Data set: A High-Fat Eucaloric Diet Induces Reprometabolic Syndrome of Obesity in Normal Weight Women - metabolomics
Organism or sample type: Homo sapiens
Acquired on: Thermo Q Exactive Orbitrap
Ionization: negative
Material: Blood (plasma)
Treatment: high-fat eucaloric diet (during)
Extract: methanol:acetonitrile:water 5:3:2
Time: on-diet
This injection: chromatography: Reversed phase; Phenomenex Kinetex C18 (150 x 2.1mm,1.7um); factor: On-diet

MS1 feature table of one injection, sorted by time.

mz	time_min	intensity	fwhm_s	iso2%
118.926	0.07	2.0e5	3	-
118.926	0.12	2.0e5	9	-
94.982	0.13	2.2e4	11	-
131.035	0.14	1.4e4	5	-
131.035	0.22	1.4e4	6	-
112.984	0.26	3.0e5	4	-
83.000	0.31	1.6e4	19	-
118.926	0.31	2.1e5	4	-
118.926	0.38	1.9e5	4	-
115.002	0.38	1.4e4	8	-
112.984	0.42	3.4e5	10	-
118.926	0.42	2.4e5	5	-
116.934	0.42	1.4e4	11	-
116.924	0.43	5.1e4	25	-
369.983	0.46	3.6e5	2	-
100.998	0.47	2.6e5	2	-
692.017	0.48	4.0e5	1	-
694.014	0.48	4.0e5	1	-
696.512	0.48	3.1e5	2	-
420.010	0.48	2.0e5	2	-
368.985	0.48	2.0e5	1	-
522.507	0.48	1.9e5	1	-
161.960	0.48	1.9e5	1	-
445.969	0.48	1.7e5	1	-
521.508	0.48	1.6e5	1	-
317.991	0.48	1.6e5	2	-
329.990	0.48	1.4e5	2	-
87.001	0.48	1.3e5	2	-
363.996	0.48	5.6e4	1	-
687.026	0.48	4.3e5	1	-
339.015	0.48	3.3e5	4	-
510.524	0.48	2.6e5	1	-
230.982	0.48	2.4e5	1	-
681.035	0.48	2.3e5	3	-
229.984	0.48	2.2e5	4	-
688.524	0.48	2.1e5	1	-
511.522	0.48	1.8e5	1	-
336.519	0.48	1.8e5	1	-
86.751	0.48	1.3e5	3	-
255.018	0.48	1.1e5	1	-
226.987	0.48	1.1e5	1	-
215.023	0.48	9.9e4	1	-
171.997	0.48	8.4e4	1	-
167.496	0.48	7.4e4	1	-
88.038	0.48	5.8e4	2	-
230.958	0.48	5.0e4	1	-
177.494	0.48	4.1e4	1	-
677.541	0.49	3.3e5	1	-
290.005	0.49	1.7e5	3	-
217.003	0.49	1.6e5	2	-
299.020	0.49	3.2e5	3	-
680.040	0.49	2.7e5	4	-
670.053	0.49	2.4e5	3	-
214.025	0.49	2.3e5	3	-
496.047	0.50	2.8e5	3	-
283.026	0.50	2.3e5	3	-
169.977	0.50	2.0e5	4	-
176.495	0.50	1.7e5	3	-
202.987	0.50	1.6e5	2	-
185.971	0.50	1.3e5	2	-
112.039	0.50	9.9e4	9	-
100.039	0.50	4.4e5	3	-
130.032	0.50	4.3e5	2	-
101.047	0.50	4.3e5	1	-
212.959	0.50	3.4e5	2	-
211.987	0.50	2.9e5	2	-
330.095	0.50	2.3e5	3	-
254.994	0.50	2.2e5	2	-
96.008	0.50	2.0e5	2	-
82.258	0.50	2.0e5	3	-
97.967	0.50	2.0e5	3	-
140.002	0.50	1.8e5	3	-
361.020	0.50	1.7e5	3	-
337.021	0.50	1.5e5	3	-
286.982	0.50	1.2e5	2	-
271.025	0.51	4.2e5	3	-
171.000	0.51	4.2e5	3	-
356.993	0.51	3.6e5	4	-
641.091	0.51	3.5e5	4	-
321.042	0.51	2.7e5	2	-
345.025	0.51	2.5e5	3	-
257.008	0.51	2.4e5	4	-
259.019	0.51	2.2e5	3	-
240.043	0.51	1.9e5	2	-
316.993	0.51	1.9e5	3	-
973.130	0.51	1.8e5	2	-
269.010	0.51	1.8e5	3	-
171.076	0.51	1.8e5	3	-
97.958	0.51	1.7e5	3	-
183.993	0.51	1.6e5	3	-
123.540	0.51	1.6e5	2	-
254.982	0.51	1.5e5	3	-
272.033	0.51	1.4e5	2	-
311.021	0.51	1.4e5	4	-
105.073	0.51	1.4e5	2	-
75.228	0.51	9.9e4	2	-
160.024	0.51	3.4e5	4	-
172.008	0.51	3.2e5	3	-
177.992	0.51	2.9e5	3	-
231.062	0.51	2.8e5	5	-
102.018	0.51	2.6e5	8	-
951.159	0.51	2.5e5	2	-
111.928	0.51	2.2e5	2	-
256.001	0.51	2.0e5	3	-
217.083	0.51	1.9e5	3	-
129.066	0.51	1.6e5	3	-
148.051	0.51	1.5e5	7	-
446.966	0.51	1.3e5	4	-
246.086	0.51	1.1e5	3	-
298.012	0.51	1.1e5	2	-
73.231	0.51	1.1e5	3	-
373.009	0.51	9.5e4	3	-
444.970	0.52	3.3e5	2	-
268.055	0.52	2.8e5	2	-
719.092	0.52	2.4e5	1	-
411.020	0.52	2.4e5	2	-
207.014	0.52	1.9e5	4	-
115.002	0.52	1.8e5	4	-
283.043	0.52	1.7e5	1	-
495.549	0.52	1.6e5	2	-
263.010	0.52	1.5e5	4	-
332.039	0.52	1.3e5	3	-
563.116	0.52	1.3e5	3	-
125.986	0.52	1.3e5	3	-
229.083	0.52	9.3e4	2	-
141.066	0.52	4.4e5	3	-
176.992	0.52	3.9e5	4	-
117.018	0.52	3.9e5	3	-
351.013	0.52	3.5e5	5	-
605.144	0.52	3.3e5	2	-
378.019	0.52	2.9e5	3	-
180.498	0.52	2.8e5	3	-
663.062	0.52	2.5e5	3	-
391.009	0.52	2.3e5	3	-
662.066	0.52	2.1e5	2	-
216.070	0.52	2.0e5	4	-
98.963	0.52	1.7e5	2	-
209.030	0.52	1.6e5	4	-
332.028	0.52	1.5e5	4	-
149.011	0.52	1.3e5	4	-
969.132	0.52	1.2e5	2	-
674.033	0.53	4.2e5	3	-
170.832	0.53	3.9e5	3	-
173.056	0.53	3.6e5	3	-
194.927	0.53	3.6e5	2	-
757.042	0.53	2.6e5	3	-
402.954	0.53	2.5e5	2	-
352.015	0.53	2.1e5	3	-
486.562	0.53	2.0e5	3	-
775.016	0.53	1.3e5	2	-
351.977	0.53	1.3e5	4	-
132.936	0.53	1.1e5	3	-
123.979	0.53	7.8e4	2	-
163.024	0.53	6.7e4	2	-
145.050	0.53	1.3e5	2	-
168.836	0.54	2.4e5	3	-
194.936	0.54	1.5e5	2	-
206.869	0.54	3.7e5	3	-
444.981	0.54	3.5e5	3	-
411.031	0.54	3.2e5	2	-
194.946	0.54	2.7e5	3	-
174.946	0.54	2.3e5	3	-
446.976	0.54	1.7e5	2	-
98.973	0.54	1.1e5	4	-
148.863	0.55	3.2e5	3	-
208.867	0.55	2.1e5	3	-
176.935	0.55	1.7e5	3	-
368.985	0.55	1.5e5	4	-
772.010	0.55	1.3e5	2	-
445.979	0.55	1.1e5	3	-
539.949	0.55	7.8e4	2	-
377.957	0.56	3.4e5	3	-
193.035	0.56	2.6e5	4	-
407.990	0.56	1.2e5	2	-
410.986	0.56	9.8e4	2	-
196.894	0.56	7.1e4	5	-
204.070	0.56	6.9e4	4	-
120.019	0.56	5.2e4	5	-
82.970	0.56	4.1e5	4	-
85.999	0.56	3.6e5	4	-
185.950	0.56	2.8e5	5	-
274.105	0.56	2.8e5	3	-
340.001	0.56	2.3e5	4	-
227.985	0.56	2.3e5	4	-
159.844	0.56	1.7e5	3	-
161.841	0.56	1.7e5	3	-
172.027	0.56	1.3e5	3	-
421.481	0.56	9.0e4	2	-
110.916	0.56	8.4e4	2	-
158.962	0.56	5.7e4	3	-
356.983	0.57	4.4e5	2	-
125.945	0.57	4.3e5	2	-
80.915	0.57	4.2e5	3	-
78.917	0.57	3.9e5	3	-
123.948	0.57	3.7e5	2	-
246.982	0.57	3.6e5	2	-
300.005	0.57	3.5e5	4	-
330.482	0.57	2.9e5	3	-
329.483	0.57	2.9e5	2	-
299.986	0.57	2.9e5	3	-
355.985	0.57	2.9e5	2	-
256.016	0.57	2.3e5	3	-
108.918	0.57	2.3e5	2	-
106.921	0.57	2.2e5	2	-
200.973	0.57	2.0e5	4	-
305.977	0.57	2.0e5	2	-
432.976	0.57	1.9e5	3	-
74.939	0.57	1.9e5	3	-
357.982	0.57	1.8e5	2	-
411.984	0.57	1.7e5	2	-
124.990	0.57	1.6e5	3	-
91.965	0.57	1.5e5	2	-
441.973	0.57	1.5e5	3	-
156.983	0.57	1.4e5	4	-
252.974	0.57	1.4e5	2	-
408.988	0.57	1.3e5	2	-
302.982	0.57	1.3e5	1	-
463.988	0.57	1.3e5	2	-
174.051	0.57	1.3e5	3	-
384.484	0.57	1.3e5	1	-
395.967	0.57	1.1e5	3	-
177.859	0.57	1.1e5	3	-
353.987	0.57	1.1e5	2	-
382.486	0.57	1.0e5	2	-
422.480	0.57	9.6e4	2	-
174.860	0.57	8.2e4	3	-
115.014	0.57	8.1e4	5	-
182.056	0.57	6.4e4	4	-
176.858	0.57	6.1e4	3	-
107.984	0.57	5.6e4	2	-
295.005	0.57	5.5e4	3	-
250.977	0.57	4.2e5	3	-
147.029	0.57	3.4e5	5	-
84.008	0.57	3.0e5	8	-
328.485	0.57	3.0e5	2	-
354.986	0.57	2.9e5	2	-
464.986	0.57	2.6e5	2	-
460.993	0.57	2.5e5	2	97
164.835	0.57	2.4e5	2	-
290.993	0.57	2.2e5	3	-
140.045	0.57	2.0e5	5	-
409.986	0.57	1.9e5	2	-
131.001	0.57	1.7e5	5	-
258.992	0.57	1.7e5	2	-
134.035	0.57	1.7e5	4	-
190.892	0.57	1.6e5	2	-
415.948	0.57	1.5e5	2	-
201.802	0.57	1.5e5	3	-
375.985	0.57	1.5e5	4	-
515.993	0.57	1.5e5	1	-
331.481	0.57	1.4e5	2	-
327.486	0.57	1.4e5	2	-
192.889	0.57	1.3e5	2	-
180.859	0.57	1.3e5	3	-
358.980	0.57	1.3e5	2	-
434.972	0.57	1.2e5	2	-
200.931	0.57	1.2e5	2	-
490.489	0.57	1.2e5	2	-
208.934	0.57	1.1e5	3	-
517.990	0.57	1.1e5	2	-
435.490	0.57	9.5e4	2	-
178.858	0.57	9.2e4	3	-
447.983	0.57	9.1e4	2	-
99.006	0.57	8.8e4	5	-
417.946	0.57	8.7e4	2	-
489.492	0.57	8.5e4	2	-
158.846	0.57	8.2e4	1	-
466.984	0.57	8.1e4	2	-
190.038	0.57	7.9e4	3	-
158.938	0.57	7.7e4	2	-
166.061	0.57	7.4e4	5	-
118.000	0.57	7.2e4	1	-
173.081	0.57	6.9e4	3	-
150.887	0.57	6.4e4	3	-
150.030	0.57	5.8e4	3	-
152.001	0.57	5.5e4	4	-
159.040	0.57	4.8e4	3	-
154.868	0.58	3.4e5	4	-
342.988	0.58	3.4e5	4	-
160.061	0.58	2.8e5	3	-
165.040	0.58	2.7e5	3	-
156.865	0.58	2.6e5	3	-
182.031	0.58	2.6e5	2	-
286.026	0.58	1.8e5	2	-
152.046	0.58	1.7e5	7	-
156.924	0.58	1.6e5	3	-
167.996	0.58	1.3e5	2	-
198.934	0.58	1.2e5	2	-
189.040	0.58	1.2e5	3	-
129.892	0.58	1.1e5	2	-
224.007	0.58	1.1e5	3	-
116.003	0.58	1.0e5	3	-
369.984	0.58	9.8e4	4	-
485.979	0.58	9.6e4	3	-
173.842	0.58	8.5e4	1	-
117.029	0.58	5.6e4	4	-
176.022	0.58	4.8e4	2	-
84.019	0.58	4.6e4	4	-
118.013	0.58	4.1e4	4	-
203.103	0.58	4.1e5	2	-
195.050	0.58	3.5e5	3	-
165.837	0.58	3.5e5	2	-
296.038	0.58	3.3e5	3	-
163.839	0.58	3.2e5	2	-
157.862	0.58	2.7e5	4	-
724.975	0.58	2.7e5	3	34
176.836	0.58	2.0e5	2	-
151.873	0.58	1.6e5	3	-
403.951	0.58	1.5e5	2	-
463.954	0.58	1.3e5	3	-
139.025	0.58	1.2e5	2	-
335.982	0.58	1.1e5	2	-
762.949	0.58	1.1e5	3	-
437.918	0.58	1.0e5	2	-
96.019	0.58	9.9e4	3	-
168.831	0.58	9.3e4	2	-
175.839	0.58	7.6e4	2	-
441.925	0.58	7.5e4	2	-
366.986	0.58	7.4e4	3	-
110.974	0.58	7.4e4	1	-
728.981	0.58	7.1e4	3	-
170.056	0.58	6.5e4	3	-
210.931	0.58	6.1e4	3	-
157.036	0.58	5.9e4	2	-
151.050	0.58	5.0e4	2	-
401.954	0.59	4.4e5	2	-
91.002	0.59	3.9e5	3	-
166.012	0.59	3.7e5	2	-
548.000	0.59	3.6e5	1	-
199.010	0.59	3.1e5	2	-
204.994	0.59	3.0e5	1	-
130.050	0.59	2.8e5	2	-
112.998	0.59	2.7e5	2	-
206.032	0.59	2.5e5	2	-
124.014	0.59	1.9e5	2	-
760.952	0.59	1.6e5	3	-
688.997	0.59	1.6e5	4	-
125.000	0.59	1.6e5	2	-
189.087	0.59	1.5e5	3	-
181.000	0.59	1.5e5	2	-
439.915	0.59	1.1e5	2	-
144.029	0.59	1.0e5	6	-
710.980	0.59	9.7e4	1	-
176.981	0.59	7.3e4	2	-
126.019	0.59	7.1e4	2	-
120.055	0.59	6.5e4	2	-
201.051	0.59	5.3e4	3	-
142.025	0.59	4.8e4	3	-
136.050	0.59	4.3e5	6	-
82.028	0.59	3.7e5	3	-
69.008	0.59	3.6e5	5	-
201.025	0.59	3.4e5	2	-
266.947	0.59	3.4e5	2	-
105.018	0.59	3.2e5	3	-
111.019	0.59	3.0e5	6	-
99.924	0.59	2.5e5	2	-
137.873	0.59	2.4e5	2	-
114.018	0.59	2.3e5	7	-
226.976	0.59	2.1e5	6	-
108.019	0.59	2.0e5	6	-
139.870	0.59	1.9e5	2	-
129.029	0.59	1.8e5	8	-
264.998	0.59	1.5e5	1	-
187.041	0.59	1.3e5	1	-
217.003	0.59	1.3e5	2	-
172.946	0.59	1.2e5	2	-
138.030	0.59	1.0e5	6	-
112.014	0.59	9.6e4	3	-
126.030	0.59	9.6e4	6	-
140.009	0.59	8.7e4	2	-
154.933	0.59	8.5e4	2	-
152.936	0.59	8.1e4	3	-
121.013	0.59	7.6e4	2	-
172.993	0.59	7.2e4	1	-
65.997	0.59	6.5e4	3	-
171.051	0.59	5.8e4	2	-
112.003	0.59	5.6e4	7	-
169.061	0.59	5.4e4	2	-
104.024	0.59	4.6e4	3	-
260.024	0.60	4.0e5	1	-
107.024	0.60	3.7e5	3	-
125.034	0.60	3.6e5	7	-
150.889	0.60	3.6e5	2	-
95.024	0.60	3.5e5	4	-
73.028	0.60	3.5e5	3	-
127.000	0.60	3.4e5	2	-
122.035	0.60	3.2e5	8	-
146.982	0.60	3.1e5	1	-
98.965	0.60	3.0e5	2	-
112.984	0.60	2.7e5	2	-
181.036	0.60	2.6e5	1	-
254.990	0.60	2.6e5	1	-
110.035	0.60	2.3e5	5	-
187.009	0.60	2.1e5	2	-
165.004	0.60	2.0e5	2	-
133.049	0.60	1.9e5	3	-
118.898	0.60	1.9e5	1	-
234.976	0.60	1.9e5	2	-
144.066	0.60	1.8e5	1	-
142.050	0.60	1.8e5	2	-
